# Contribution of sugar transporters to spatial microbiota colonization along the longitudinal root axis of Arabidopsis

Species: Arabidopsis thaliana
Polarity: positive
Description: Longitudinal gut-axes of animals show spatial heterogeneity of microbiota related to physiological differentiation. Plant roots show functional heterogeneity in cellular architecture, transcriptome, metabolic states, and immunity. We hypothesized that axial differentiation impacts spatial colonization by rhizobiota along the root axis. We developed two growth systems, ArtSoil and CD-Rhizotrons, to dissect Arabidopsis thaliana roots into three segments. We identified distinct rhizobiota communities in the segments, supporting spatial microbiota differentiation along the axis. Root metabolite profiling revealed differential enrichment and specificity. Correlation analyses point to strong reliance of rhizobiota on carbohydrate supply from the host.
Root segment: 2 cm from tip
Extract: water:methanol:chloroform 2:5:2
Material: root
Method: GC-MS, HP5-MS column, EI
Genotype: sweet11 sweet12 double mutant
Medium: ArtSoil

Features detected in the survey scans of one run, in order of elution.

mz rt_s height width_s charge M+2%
256.1 370 1.7e3 1 1 -
100.0 372 5.3e3 2 - -
102.0 372 4.4e3 2 - -
129.0 372 4.0e3 2 - -
61.0 372 3.6e3 2 - -
115.0 372 3.5e3 2 - -
88.0 372 1.2e4 2 - -
101.0 372 5.6e3 2 - -
66.8 372 3.7e3 2 - -
87.0 372 3.3e3 2 - -
203.0 372 2.9e3 1 - -
175.0 372 2.7e3 1 - -
88.9 372 2.6e3 2 - -
116.1 372 3.4e3 2 - -
146.1 374 2.6e3 1 - -
128.0 374 2.3e3 3 - -
174.0 375 7.4e3 1 1 10
89.0 376 2.0e3 2 - -
186.0 376 5.4e3 1 1 -
244.0 376 3.3e3 1 1 -
170.0 376 2.9e3 1 - -
120.0 376 2.9e3 2 - -
198.0 376 1.6e3 2 - -
242.0 376 2.0e3 1 1 -
120.9 376 1.7e3 2 1 -
221.1 376 5.9e3 1 1 17
251.0 377 2.5e3 2 1 -
197.0 377 2.2e3 1 - -
83.0 378 1.6e3 2 - -
116.0 378 1.6e3 2 - -
132.0 378 5.6e3 2 - -
129.0 378 3.9e3 2 - -
145.0 378 2.5e3 1 - -
105.0 380 2.9e3 3 - -
146.1 380 2.4e3 1 - -
120.0 380 1.4e3 2 - -
152.9 380 1.4e3 1 1 20
103.0 381 7.6e3 2 - -
179.0 381 3.6e3 1 1 -
118.9 381 2.4e3 2 - -
95.0 381 2.2e3 2 - -
161.1 381 1.3e4 1 - -
178.1 381 8.5e3 1 - -
117.0 381 5.7e3 1 - -
81.0 381 5.1e3 1 - -
162.1 381 3.8e3 1 - -
66.9 381 3.5e3 2 - -
89.0 381 2.5e3 1 - -
190.0 381 2.0e3 1 - -
163.0 381 1.5e3 1 - -
115.0 381 2.3e3 2 - -
157.0 382 1.4e3 2 - -
123.9 384 1.4e3 2 - -
173.1 386 3.5e3 1 1 -
117.0 386 5.1e3 2 - -
201.1 387 1.3e4 1 1 8
145.0 387 6.6e3 1 - -
160.0 387 6.1e3 1 1 11
98.1 387 4.2e3 2 - -
83.1 387 3.7e3 1 - -
144.0 387 3.3e3 2 - -
143.0 387 3.1e3 2 - -
159.0 387 1.7e3 1 - -
146.1 387 3.0e3 13 - -
129.0 387 3.0e3 2 - -
109.0 387 1.5e3 3 - -
154.0 389 4.7e3 2 1 -
169.9 390 2.0e3 1 1 -
120.0 390 1.4e3 2 - -
217.0 391 7.3e3 1 1 14
102.0 391 3.4e3 2 - -
213.0 391 1.5e3 1 - -
228.0 391 1.4e3 1 - -
228.0 393 1.6e3 1 - -
173.0 393 1.7e3 1 - -
95.0 393 1.6e3 2 - -
166.0 394 2.1e3 1 1 -
311.0 394 2.1e3 1 1 28
198.0 396 1.7e3 1 - -
159.1 396 1.1e4 1 - -
145.0 396 1.0e4 1 - -
117.0 396 9.7e3 2 - -
129.0 396 8.2e3 1 - -
115.1 396 5.8e3 2 - -
143.0 396 5.7e3 2 - -
160.0 396 5.1e3 1 - -
109.1 396 4.6e3 1 - -
70.0 396 4.5e3 2 - -
173.1 396 2.6e3 2 - -
67.0 396 2.4e3 2 - -
161.0 396 1.7e3 1 - -
111.0 397 4.1e3 2 - -
173.0 397 3.2e3 2 1 10
144.0 397 1.7e3 1 - -
95.0 397 1.7e3 2 - -
113.1 397 6.3e3 2 - -
146.1 397 3.4e3 5 - -
89.0 397 1.6e3 3 - -
99.0 397 1.5e3 2 - -
71.0 397 3.0e3 2 - -
151.0 399 1.1e4 1 - -
152.0 399 5.0e3 1 - -
177.0 399 1.5e3 1 - -
133.0 400 5.1e3 3 - -
274.0 400 3.7e3 1 1 15
89.0 400 1.8e3 2 - -
83.1 400 1.8e3 2 - -
111.0 400 1.4e3 2 - -
87.9 400 2.8e3 2 - -
115.0 400 2.7e3 3 - -
98.0 400 2.4e3 2 - -
82.0 400 2.2e3 1 - -
101.9 400 1.9e3 2 - -
68.0 400 1.8e3 2 - -
100.1 401 5.3e3 2 - -
191.0 401 3.3e3 2 - -
66.9 401 2.4e3 2 - -
128.0 401 2.4e3 2 - -
114.0 401 2.1e3 2 - -
95.0 401 1.9e3 2 - -
190.1 401 1.0e4 1 - -
218.0 401 5.4e3 1 1 14
94.0 401 3.0e3 2 - -
101.2 401 2.1e3 2 - -
119.0 401 1.7e3 6 - -
204.0 401 4.2e3 1 1 11
146.1 403 2.7e3 4 - -
100.9 406 1.4e3 2 - -
155.0 407 2.0e3 2 1 -
170.0 409 5.1e3 1 - -
214.0 409 1.3e4 1 1 6
198.0 409 4.0e3 1 - -
120.0 409 4.0e3 1 - -
143.9 409 1.4e3 2 - -
228.0 409 1.4e3 1 - -
118.9 411 1.9e3 3 - -
194.9 411 1.5e3 2 1 -
90.0 411 1.4e3 2 - -
88.0 411 1.1e4 2 - -
151.0 411 7.5e3 1 1 17
191.0 411 5.2e3 2 1 -
188.9 411 3.4e3 1 - -
182.9 411 1.5e3 1 - -
133.2 411 7.4e3 2 - -
103.0 411 6.9e3 2 - -
209.0 411 6.1e3 1 1 26
193.0 411 3.3e3 2 - -
104.0 411 2.2e3 2 - -
165.9 411 1.7e3 2 - -
204.0 411 3.2e3 1 - -
106.0 411 3.1e3 3 - -
176.0 411 2.0e3 2 - -
89.0 411 1.8e3 4 - -
67.0 412 9.9e3 1 - -
71.1 412 3.8e3 2 - -
101.1 412 3.6e3 2 - -
140.1 412 3.4e3 1 - -
168.1 412 1.6e3 2 - -
122.1 412 1.3e4 1 - -
124.1 412 1.2e4 1 1 -
81.1 412 1.1e4 1 - -
138.1 412 9.5e3 1 - -
95.1 412 9.1e3 2 - -
141.1 412 9.1e3 1 - -
123.1 412 8.0e3 1 - -
80.1 412 7.2e3 2 - -
94.0 412 6.5e3 2 - -
68.1 412 5.3e3 2 - -
112.1 412 4.8e3 1 - -
111.1 412 4.8e3 1 - -
108.0 412 4.2e3 2 - -
93.1 412 4.1e3 2 - -
121.1 412 3.4e3 2 - -
114.0 412 2.9e3 2 - -
109.1 412 2.7e3 2 - -
100.0 412 2.4e3 2 - -
65.0 412 2.3e3 1 - -
113.0 412 2.1e3 2 - -
70.0 412 4.2e3 2 - -
128.0 412 1.5e3 1 - -
325.1 415 4.2e3 1 - -
265.0 415 2.3e3 1 1 -
326.0 415 1.7e3 1 - -
129.0 415 3.8e3 1 - -
228.0 415 9.7e3 1 1 8
67.1 416 9.3e3 2 - -
136.0 416 2.2e3 3 - -
124.1 416 1.0e4 2 1 -
81.1 416 1.0e4 2 - -
138.1 416 8.3e3 2 - -
122.1 416 8.2e3 2 - -
95.0 416 7.8e3 2 - -
141.1 416 7.6e3 2 - -
80.1 416 7.2e3 2 - -
123.1 416 7.2e3 2 - -
94.1 416 6.8e3 2 - -
112.1 416 5.0e3 2 - -
93.0 416 4.9e3 2 - -
111.1 416 4.6e3 2 - -
70.0 416 4.3e3 2 - -
108.1 416 4.3e3 2 - -
101.0 416 3.7e3 1 - -
121.0 416 3.5e3 1 - -
105.0 416 3.3e3 2 - -
114.1 416 2.2e3 2 - -
65.0 416 1.9e3 2 - -
168.0 418 3.4e3 2 - -
251.1 418 1.0e4 2 - -
182.0 418 2.9e3 2 - -
113.0 418 7.1e3 2 - -
146.1 418 2.8e3 7 - -
109.0 419 3.9e3 2 - -
210.0 419 8.1e3 2 - -
68.1 419 7.4e3 2 - -
99.0 419 2.6e3 2 - -
128.0 419 1.6e3 3 - -
171.0 419 7.1e3 3 - -
156.0 419 5.6e3 2 - -
212.1 419 5.4e3 2 1 -
143.0 419 4.8e3 2 - -
114.0 419 3.5e3 2 - -
185.1 419 3.1e3 2 - -
252.0 419 2.9e3 2 - -
195.0 419 2.7e3 2 - -
120.0 419 2.7e3 2 - -
161.0 419 2.2e3 3 - -
104.0 419 1.6e3 3 - -
71.0 419 3.1e3 2 - -
116.0 419 1.9e3 3 - -
144.0 419 1.4e3 3 - -
220.1 419 5.1e3 2 - -
115.0 419 3.0e3 2 - -
176.9 419 1.5e3 2 - -
191.0 420 6.3e3 2 - -
102.0 420 5.5e3 2 - -
192.0 420 3.0e3 1 - -
176.0 420 2.1e3 1 - -
133.0 420 1.3e4 1 - -
219.0 420 1.3e4 1 - -
175.0 420 6.5e3 1 - -
117.0 420 4.7e3 2 - -
145.0 420 4.7e3 1 - -
173.0 420 4.6e3 1 1 -
153.0 420 2.1e3 2 - -
125.0 421 8.2e3 1 - -
169.0 421 5.0e3 2 1 -
129.0 421 1.6e3 3 - -
95.0 422 3.1e3 2 - -
221.1 422 1.1e4 1 1 13
205.0 422 9.4e3 1 1 -
103.0 422 5.6e3 2 - -
162.0 422 5.4e3 2 - -
227.0 422 2.8e3 1 - -
209.0 422 2.7e3 2 - -
239.9 422 2.2e3 1 1 -
155.0 422 2.1e3 2 - -
278.1 422 2.0e3 1 - -
332.0 422 4.7e3 1 1 12
192.9 422 1.4e3 2 - -
341.0 423 2.5e3 2 1 -
136.0 424 2.6e3 2 - -
151.0 424 2.4e3 2 - -
122.0 424 2.2e3 2 - -
150.0 424 6.2e3 2 - -
92.0 424 1.9e3 2 - -
99.1 427 1.3e4 2 - -
151.0 427 9.5e3 2 - -
85.1 427 1.1e4 2 - -
113.0 427 1.0e4 2 - -
189.1 427 9.9e3 2 - -
129.0 427 5.9e3 2 - -
143.0 427 5.0e3 2 - -
137.0 427 3.4e3 1 1 -
127.9 427 2.5e3 2 - -
166.0 427 2.3e3 2 - -
308.1 427 1.7e3 1 1 -
114.0 427 9.8e3 2 - -
84.0 427 3.6e3 2 - -
233.1 427 1.6e3 1 - -
177.0 428 4.0e3 3 - -
281.0 429 3.8e3 2 1 23
81.0 429 1.1e4 1 - -
111.0 429 8.4e3 2 - -
83.0 429 2.2e3 1 - -
258.0 429 1.7e3 1 - -
108.9 429 1.6e3 2 - -
124.9 429 1.6e3 1 - -
250.9 429 2.6e3 1 - -
339.0 429 2.4e3 1 1 26
154.0 429 2.3e3 2 - -
323.0 429 2.3e3 1 - -
248.9 429 2.1e3 2 1 -
170.0 429 1.9e3 2 - -
113.1 429 9.3e3 2 - -
112.0 429 3.4e3 2 - -
98.0 429 2.9e3 2 - -
142.0 430 6.4e3 2 - -
101.0 432 8.3e3 1 - -
116.0 432 4.4e3 2 - -
173.0 432 4.1e3 1 - -
160.0 432 2.6e3 2 - -
145.0 432 1.6e3 1 - -
129.0 432 5.3e3 1 - -
99.0 432 2.7e3 2 - -
82.0 432 1.5e3 3 - -
111.0 432 3.9e3 2 - -
218.0 433 1.5e3 1 - -
165.0 434 1.4e3 1 - -
86.0 436 4.3e3 2 - -
165.0 436 2.6e3 2 - -
152.0 437 3.7e3 2 - -
192.9 437 1.5e3 2 - -
221.0 437 3.2e3 1 1 23
71.0 438 1.9e3 2 - -
199.9 440 1.4e3 1 - -
116.0 441 2.1e3 4 - -
201.0 441 1.8e3 2 1 -
115.1 442 1.1e4 1 - -
114.1 442 3.7e3 1 - -
249.0 442 2.4e3 2 1 25
337.1 442 2.2e3 1 - -
146.1 442 2.2e3 3 - -
117.0 443 1.2e4 2 - -
145.0 443 1.7e3 3 - -
95.0 443 1.6e3 2 - -
132.0 443 4.7e3 2 - -
129.0 443 3.3e3 2 - -
159.0 443 1.4e3 1 - -
268.9 445 2.3e3 1 1 -
267.0 445 1.2e4 1 - -
268.0 445 4.0e3 1 - -
159.0 445 2.0e3 2 - -
216.0 446 6.0e3 1 1 11
188.1 446 5.2e3 1 - -
114.0 446 2.7e3 1 - -
179.0 446 1.9e3 2 - -
146.1 447 2.8e3 4 - -
180.1 447 7.6e3 2 1 9
165.0 447 2.8e3 2 1 21
106.0 447 2.3e3 3 - -
129.0 447 2.2e3 2 - -
195.0 447 1.5e3 1 - -
242.0 447 1.4e3 1 - -
89.0 450 4.2e3 2 - -
189.0 450 3.8e3 3 - -
133.0 451 6.0e3 2 - -
249.9 451 4.8e3 1 - -
353.1 451 2.9e3 2 - -
234.9 451 1.8e3 1 1 -
118.9 451 1.7e3 3 - -
202.9 451 1.6e3 2 - -
221.0 451 1.5e3 3 - -
191.0 451 8.3e3 1 1 -
251.0 451 6.6e3 1 1 21
117.0 451 4.8e3 3 - -
193.0 451 3.8e3 2 - -
205.0 451 3.8e3 1 - -
86.1 451 3.3e3 2 - -
279.0 451 2.1e3 1 - -
176.9 451 2.0e3 1 - -
247.0 451 1.5e3 1 - -
187.1 451 4.0e3 2 - -
178.9 451 1.7e3 1 - -
231.0 452 1.6e3 2 - -
355.0 452 7.6e3 1 1 24
267.0 452 7.5e3 3 1 19
95.0 453 1.7e3 3 - -
109.1 453 3.0e3 1 - -
124.1 453 1.9e3 2 - -
99.1 453 1.5e3 2 - -
97.1 453 4.4e3 2 - -
68.0 453 3.2e3 2 - -
82.0 453 2.3e3 2 - -
137.0 453 1.7e3 1 - -
163.0 453 5.0e3 1 1 23
256.0 453 2.6e3 1 1 12
210.9 453 2.7e3 2 1 -
195.0 453 1.8e3 1 - -
146.0 455 1.7e3 3 - -
168.0 455 3.2e3 1 1 -
166.0 455 2.7e3 2 - -
151.1 456 4.5e3 1 1 -
98.0 456 1.4e3 2 - -
267.0 458 6.6e3 1 1 20
241.0 458 1.9e3 2 - -
185.0 458 1.7e3 3 - -
355.0 458 6.5e3 1 1 25
267.0 460 5.9e3 1 - -
355.1 460 5.6e3 1 - -
189.1 460 1.6e3 1 - -
87.0 460 1.6e3 3 - -
103.0 460 7.8e3 2 - -
191.1 460 6.4e3 1 1 16
102.0 460 6.3e3 1 - -
119.0 460 5.7e3 2 - -
100.0 460 3.7e3 2 - -
171.0 460 3.1e3 1 - -
99.0 460 2.9e3 2 - -
116.0 460 2.7e3 2 - -
105.1 460 2.5e3 2 - -
